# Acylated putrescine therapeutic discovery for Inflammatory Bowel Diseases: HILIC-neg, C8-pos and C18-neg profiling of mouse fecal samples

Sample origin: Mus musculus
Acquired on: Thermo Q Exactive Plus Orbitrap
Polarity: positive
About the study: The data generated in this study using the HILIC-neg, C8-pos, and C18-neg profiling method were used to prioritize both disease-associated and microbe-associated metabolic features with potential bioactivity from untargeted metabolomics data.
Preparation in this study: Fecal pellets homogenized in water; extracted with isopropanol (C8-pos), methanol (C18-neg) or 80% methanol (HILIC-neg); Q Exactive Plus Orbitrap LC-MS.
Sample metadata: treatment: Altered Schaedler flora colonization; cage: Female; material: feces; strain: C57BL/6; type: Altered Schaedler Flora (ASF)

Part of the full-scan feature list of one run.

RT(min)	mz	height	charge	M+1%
3.81	429.261	6.2e5	1	25
3.81	389.268	3.5e5	-	-
3.81	388.306	2.6e5	-	-
3.81	307.248	2.0e5	-	-
3.81	318.300	3.9e5	1	20
3.81	577.356	2.9e5	-	-
3.81	289.179	2.7e5	-	-
3.81	267.157	2.0e5	-	-
3.81	307.189	1.8e5	-	-
3.82	273.206	2.8e5	-	-
3.82	257.230	2.4e5	-	-
3.82	282.204	5.0e5	-	-
3.82	411.321	1.8e5	-	-
3.83	363.300	9.4e5	1	25
3.83	256.300	4.4e5	1	17
3.83	227.162	3.7e5	-	-
3.83	442.316	4.1e5	1	29
3.83	367.332	2.1e5	-	-
3.84	616.427	9.5e5	1	34
3.84	454.316	5.4e5	-	-
3.84	551.323	4.4e5	1	34
3.84	424.305	2.8e5	-	-
3.84	533.345	2.4e5	-	-
3.84	298.199	2.1e5	-	-
3.84	660.453	6.8e5	1	38
3.84	237.185	3.3e5	-	-
3.84	385.252	2.4e5	-	-
3.85	447.251	2.3e5	1	41
3.85	266.173	6.8e5	-	-
3.85	555.310	6.4e5	1	27
3.85	272.258	6.1e5	1	18
3.85	440.337	5.3e5	-	-
3.85	704.479	4.5e5	-	-
3.85	603.318	3.4e5	-	-
3.85	347.306	3.4e5	-	-
3.85	484.363	2.7e5	-	-
3.85	268.227	2.6e5	-	-
3.85	269.211	2.4e5	-	-
3.85	748.505	2.2e5	-	-
3.85	493.247	2.1e5	1	32
3.85	337.252	2.1e5	-	-
3.85	432.368	2.1e5	-	-
3.85	365.316	3.7e5	1	24
3.85	427.296	3.5e5	2	43
3.85	383.269	2.8e5	2	41
3.85	817.583	2.0e5	-	-
3.85	507.263	1.9e5	-	-
3.86	272.222	8.4e5	1	17
3.86	405.283	4.1e5	2	34
3.86	255.215	2.3e5	-	-
3.86	561.235	2.0e5	-	-
3.86	416.337	5.3e5	1	39
3.86	499.265	4.1e5	-	-
3.86	225.185	2.2e5	-	-
3.86	449.309	1.8e5	2	59
3.87	385.342	1.1e6	1	29
3.87	332.290	6.7e5	1	19
3.87	409.256	4.8e5	1	22
3.87	290.269	3.7e5	1	19
3.87	563.322	3.1e5	-	-
3.87	227.212	2.1e5	-	-
3.87	230.203	2.0e5	-	-
3.88	407.324	2.6e5	-	-
3.88	305.280	2.2e5	-	-
3.88	455.316	2.2e5	-	-
3.88	327.078	1.0e6	1	18
3.88	372.347	6.1e5	1	24
3.88	444.296	4.3e5	1	27
3.88	312.194	3.3e5	-	-
3.88	628.427	2.3e5	-	-
3.88	473.326	2.3e5	-	-
3.89	310.235	8.7e5	1	16
3.89	482.257	4.3e5	1	31
3.89	511.304	4.0e5	-	-
3.89	550.341	3.2e5	1	41
3.89	580.321	2.5e5	-	-
3.89	346.295	3.3e5	-	-
3.89	278.209	2.1e5	-	-
3.89	257.211	2.0e5	-	-
3.90	579.318	6.4e5	-	-
3.90	526.247	4.8e5	1	27
3.90	529.314	3.3e5	-	-
3.90	301.285	3.1e5	-	-
3.90	261.221	2.1e5	-	-
3.90	425.337	4.4e5	1	22
3.90	430.293	3.9e5	-	-
3.91	403.294	5.6e5	-	-
3.91	689.347	4.6e5	1	42
3.91	706.373	2.0e5	1	41
3.91	635.398	1.9e5	-	-
3.92	356.279	9.0e5	1	20
3.92	464.283	7.1e5	1	29
3.92	482.294	4.7e5	-	-
3.92	500.304	3.7e5	1	30
3.92	444.332	2.6e5	1	31
3.92	436.879	2.4e5	-	-
3.93	450.873	7.3e5	1	12
3.93	674.469	7.2e5	1	39
3.93	449.912	4.9e5	1	13
3.93	390.277	3.8e5	2	41
3.93	338.267	2.5e5	-	-
3.93	461.930	2.4e5	-	-
3.93	357.239	2.4e5	-	-
3.93	234.162	2.4e5	-	-
3.93	522.287	1.9e5	-	-
3.93	454.867	1.1e6	1	11
3.93	718.495	5.0e5	1	39
3.93	270.206	3.8e5	-	-
3.93	313.237	3.6e5	1	28
3.93	445.918	3.4e5	-	-
3.93	269.173	3.3e5	-	-
3.93	441.369	2.4e5	-	-
3.93	762.521	2.3e5	1	40
3.93	665.953	1.9e5	-	-
3.93	332.316	1.8e5	-	-
3.93	412.291	5.2e5	2	44
3.93	434.304	4.8e5	2	56
3.93	409.175	4.0e5	1	22
3.93	240.232	3.5e5	-	-
3.93	546.310	2.5e5	-	-
3.94	387.193	6.1e5	1	21
3.94	399.272	4.0e5	-	-
3.94	270.243	2.6e5	-	-
3.95	382.295	3.6e5	1	20
3.95	575.326	2.3e5	1	35
3.95	478.330	1.9e5	2	74
3.96	447.915	6.2e5	1	13
3.96	286.274	3.3e5	-	-
3.96	702.408	3.0e5	1	34
3.96	431.892	2.6e5	-	-
3.96	451.909	2.4e5	-	-
3.96	221.154	2.2e5	-	-
3.96	463.928	1.9e5	-	-
3.96	265.216	1.8e5	-	-
3.97	483.309	4.4e5	-	-
3.97	257.175	2.4e5	-	-
3.97	453.369	7.9e5	-	-
3.97	587.287	2.4e5	-	-
3.98	439.353	7.8e5	1	31
3.98	236.173	2.4e5	-	-
3.98	308.220	2.5e5	-	-
3.98	387.358	2.0e5	-	-
3.98	392.279	1.8e5	-	-
4.00	408.395	3.5e5	1	26
4.00	295.227	5.8e5	-	-
4.00	242.284	5.0e5	-	-
4.00	330.264	4.2e5	1	21
4.01	367.246	1.0e6	1	21
4.01	946.529	8.4e5	1	61
4.01	388.342	8.2e5	1	24
4.01	327.253	6.6e5	1	19
4.01	732.511	5.3e5	1	35
4.01	335.219	4.9e5	1	22
4.01	412.306	4.3e5	-	-
4.01	776.537	2.4e5	1	47
4.01	493.281	2.3e5	1	30
4.01	525.307	2.1e5	1	41
4.01	410.324	1.1e6	1	27
4.01	419.299	5.7e5	1	15
4.01	441.813	2.8e5	-	-
4.01	362.290	2.0e5	-	-
4.02	397.285	4.8e5	2	36
4.02	331.188	3.0e5	1	26
4.02	221.117	1.1e6	1	15
4.02	463.325	6.7e5	2	46
4.02	238.144	6.5e5	1	19
4.02	291.195	3.2e5	1	21
4.02	507.351	2.8e5	2	66
4.02	485.311	2.0e5	-	-
4.02	594.161	1.9e5	1	37
4.02	228.269	1.0e6	1	18
4.02	441.312	6.5e5	-	-
4.02	485.338	4.0e5	2	54
4.02	458.348	3.9e5	1	35
4.02	419.800	2.6e5	-	-
4.02	364.284	2.4e5	-	-
4.03	344.316	5.0e5	1	23
4.03	352.256	2.2e5	-	-
4.03	346.332	3.4e5	1	22
4.03	358.295	3.1e5	1	23
4.04	394.295	5.4e5	1	27
4.04	391.246	8.5e5	1	25
4.04	313.144	6.2e5	1	24
4.04	508.273	4.1e5	1	33
4.04	335.125	1.8e5	-	-
4.05	409.343	5.2e5	1	26
4.05	398.327	5.1e5	1	24
4.05	517.350	4.8e5	-	-
4.05	286.238	4.4e5	1	13
4.05	271.190	3.6e5	1	19
4.05	337.075	2.7e5	1	18
4.05	239.201	1.9e5	-	-
4.05	431.325	1.9e5	-	-
4.05	223.096	1.8e5	-	-
4.06	256.227	9.3e5	1	18
4.06	223.064	6.2e5	-	-
4.06	297.082	3.1e5	-	-
4.06	317.115	2.1e5	-	-
4.06	408.309	9.4e5	1	25
4.06	386.327	5.5e5	-	-
4.06	647.509	5.4e5	1	41
4.06	406.293	3.4e5	1	33
4.06	315.195	3.0e5	-	-
4.07	355.263	3.5e5	-	-
4.07	306.204	3.2e5	1	21
4.07	288.253	2.1e5	-	-
4.07	515.335	1.8e5	-	-
4.07	438.319	8.3e5	1	27
4.07	352.321	7.7e5	1	23
4.07	332.279	3.4e5	1	16
4.07	507.378	3.1e5	-	-
4.07	702.408	2.3e5	1	42
4.07	508.383	2.1e5	-	-
4.07	294.241	1.9e5	-	-
4.08	376.306	7.2e5	1	19
4.08	420.332	5.7e5	1	27
4.08	464.358	3.4e5	-	-
4.08	444.368	2.8e5	1	38
4.08	251.200	2.5e5	-	-
4.09	404.337	2.5e5	1	23
4.09	424.342	1.9e5	-	-
4.09	281.173	1.8e5	-	-
4.09	450.358	1.8e5	-	-
4.09	275.201	2.2e5	-	-
4.10	382.280	6.8e5	2	40
4.10	293.210	5.8e5	1	22
4.10	321.149	4.2e5	1	19
4.10	448.821	3.9e5	2	30
4.10	373.767	6.4e5	2	36
4.10	426.306	6.4e5	2	48
4.10	404.293	4.1e5	2	39
4.10	343.131	3.4e5	1	20
4.10	350.305	2.9e5	-	-
4.10	369.262	2.9e5	1	18
4.10	395.780	2.7e5	2	59
4.10	514.861	2.4e5	2	34
4.10	790.553	2.1e5	1	53
4.10	244.227	1.8e5	-	-
4.10	393.261	1.0e6	1	25
4.10	492.346	6.6e5	1	18
4.10	353.268	6.5e5	1	25
4.10	536.372	2.4e5	2	73
4.10	660.340	1.9e5	1	39
4.11	470.333	7.1e5	2	48
4.11	448.319	6.9e5	1	17
4.11	374.327	2.2e5	1	25
4.11	514.359	4.8e5	1	17
4.11	298.347	4.5e5	1	20
4.11	247.169	2.2e5	-	-
4.12	269.247	4.3e5	-	-
4.12	492.847	3.4e5	-	-
4.12	414.321	5.0e5	-	-
4.13	222.183	2.8e5	-	-
4.13	324.251	7.3e5	1	19
4.13	298.274	6.7e5	1	21
4.13	273.185	6.4e5	1	19
4.13	302.269	4.2e5	-	-
4.13	384.311	3.1e5	1	23
4.13	280.263	3.0e5	-	-
4.13	495.308	2.6e5	1	35
4.14	285.242	9.3e5	1	17
4.16	423.358	2.6e5	1	27
4.16	540.437	2.1e5	1	33
4.16	368.316	9.5e5	1	24
4.16	390.298	9.4e5	1	19
4.16	271.227	3.1e5	1	20
4.17	284.295	7.9e5	1	20
4.17	440.304	2.3e5	-	-
4.18	320.256	6.0e5	1	22
4.18	298.238	1.9e5	-	-
4.19	459.356	3.5e5	1	32
4.19	436.303	1.8e5	-	-
4.19	551.866	2.0e5	1	22
4.20	467.384	3.0e5	-	-
4.20	367.332	2.6e5	1	26
4.20	564.394	1.9e5	-	-
4.20	543.379	5.1e5	2	66
4.21	477.340	9.4e5	2	51
4.21	455.327	8.5e5	1	21
4.21	521.366	8.0e5	1	19
4.21	402.787	7.5e5	1	15
4.21	565.393	4.0e5	2	45
4.21	307.188	2.6e5	-	-
4.21	252.159	1.8e5	-	-
4.21	804.568	9.0e5	1	46
4.21	499.354	8.7e5	2	57
4.21	241.216	3.5e5	-	-
4.22	573.879	2.2e5	2	57
4.22	326.269	1.8e5	-	-
4.22	317.209	1.1e6	1	21
4.22	433.314	6.3e5	2	49
4.22	521.868	4.5e5	-	-
4.22	403.290	3.2e5	2	35
4.22	946.529	5.8e5	1	53
4.22	247.227	5.0e5	1	18
4.22	455.829	4.3e5	-	-
4.22	510.286	4.0e5	1	31
4.22	308.279	3.5e5	-	-
4.22	293.175	2.4e5	-	-
4.22	396.332	1.8e5	-	-
4.23	422.326	4.7e5	1	27
4.23	291.253	4.5e5	1	19
4.23	313.177	2.0e5	-	-
4.23	275.222	8.4e5	1	17
4.24	273.206	6.0e5	1	21
4.24	457.304	8.6e5	1	21
4.24	421.233	3.8e5	1	21
4.24	329.211	3.5e5	-	-
4.24	450.157	1.9e5	-	-
4.24	400.280	1.8e5	-	-
4.25	502.316	3.2e5	1	31
4.25	393.308	4.8e5	1	29
4.25	485.290	2.3e5	1	39
4.25	299.162	2.1e5	-	-
4.26	253.216	5.0e5	-	-
4.26	235.205	2.4e5	-	-
4.26	469.325	2.2e5	2	74
4.26	487.105	1.9e5	-	-
4.26	425.134	1.8e5	-	-
4.26	282.279	9.2e5	1	20
4.26	335.165	9.2e5	1	21
4.26	357.147	7.2e5	1	19
4.27	419.118	1.8e5	-	-
4.27	255.279	2.8e5	1	22
4.27	369.125	1.9e5	-	-
4.28	366.300	6.2e5	1	27
4.28	401.230	2.9e5	-	-
4.28	346.278	2.2e5	-	-
4.28	342.336	9.0e5	1	23
4.28	580.887	2.0e5	2	81
4.29	361.237	1.8e5	-	-
4.29	548.346	1.8e5	-	-
4.29	388.282	3.2e5	-	-
4.30	451.389	2.0e5	-	-
4.30	459.356	5.6e5	1	29
4.30	467.384	4.4e5	-	-
4.30	356.288	3.5e5	-	-
4.30	258.243	2.0e5	-	-
4.31	346.271	3.9e5	-	-
4.31	403.233	4.4e5	1	31
4.31	425.215	2.7e5	-	-
4.32	390.321	9.6e5	-	-
4.32	411.251	1.8e5	-	-
4.32	319.224	8.6e5	1	23
4.32	550.387	7.8e5	2	59
4.32	373.295	7.0e5	1	21
4.32	594.413	3.4e5	2	61
4.32	404.337	3.3e5	1	28
4.32	483.308	2.4e5	1	32
4.32	532.385	2.3e5	-	-
4.32	488.358	2.3e5	1	29
4.32	576.411	2.0e5	1	37
4.32	460.294	2.0e5	-	-
4.32	444.332	2.0e5	-	-
4.32	507.364	1.8e5	-	-
4.33	374.362	6.2e5	1	25
4.33	374.344	5.2e5	1	23
4.33	602.900	3.0e5	2	64
4.33	310.310	3.0e5	-	-
4.33	318.264	2.8e5	1	20
4.33	506.361	9.1e5	2	64
4.33	572.400	6.0e5	2	57
4.33	400.305	2.1e5	1	27
4.34	484.348	9.5e5	2	49
4.34	528.374	8.5e5	2	64
4.34	237.221	6.7e5	1	20
4.34	462.335	5.6e5	1	26
4.34	309.203	4.3e5	1	16
4.34	862.609	3.5e5	1	50
4.34	305.252	2.7e5	-	-
4.34	504.320	2.6e5	1	27
4.34	312.290	2.0e5	-	-
4.34	432.309	1.9e5	-	-
4.34	391.325	2.3e5	-	-
4.34	334.271	1.9e5	-	-
4.34	529.377	1.9e5	-	-
4.34	419.242	3.8e5	1	29
4.34	424.363	1.8e5	-	-
4.35	431.808	3.8e5	-	-
4.35	462.837	2.9e5	-	-
4.36	437.349	8.5e5	1	26
4.36	468.389	3.4e5	-	-
4.36	624.913	2.8e5	2	70
4.37	468.308	3.3e5	1	30
4.38	501.355	9.0e5	1	31
4.38	357.279	7.6e5	1	29
4.38	368.259	4.3e5	-	-
4.39	417.296	2.7e5	-	-
4.39	497.324	3.0e5	1	33
4.39	609.908	2.1e5	-	-
4.39	342.300	1.9e5	-	-
4.39	410.326	4.0e5	1	29
4.39	363.337	1.8e5	-	-
4.40	299.222	4.2e5	-	-
4.41	535.354	9.1e5	1	33
4.41	621.554	8.3e5	1	42
4.41	338.245	5.5e5	1	18
4.41	498.346	2.4e5	2	49
4.41	307.190	1.9e5	-	-
4.41	328.267	5.9e5	-	-
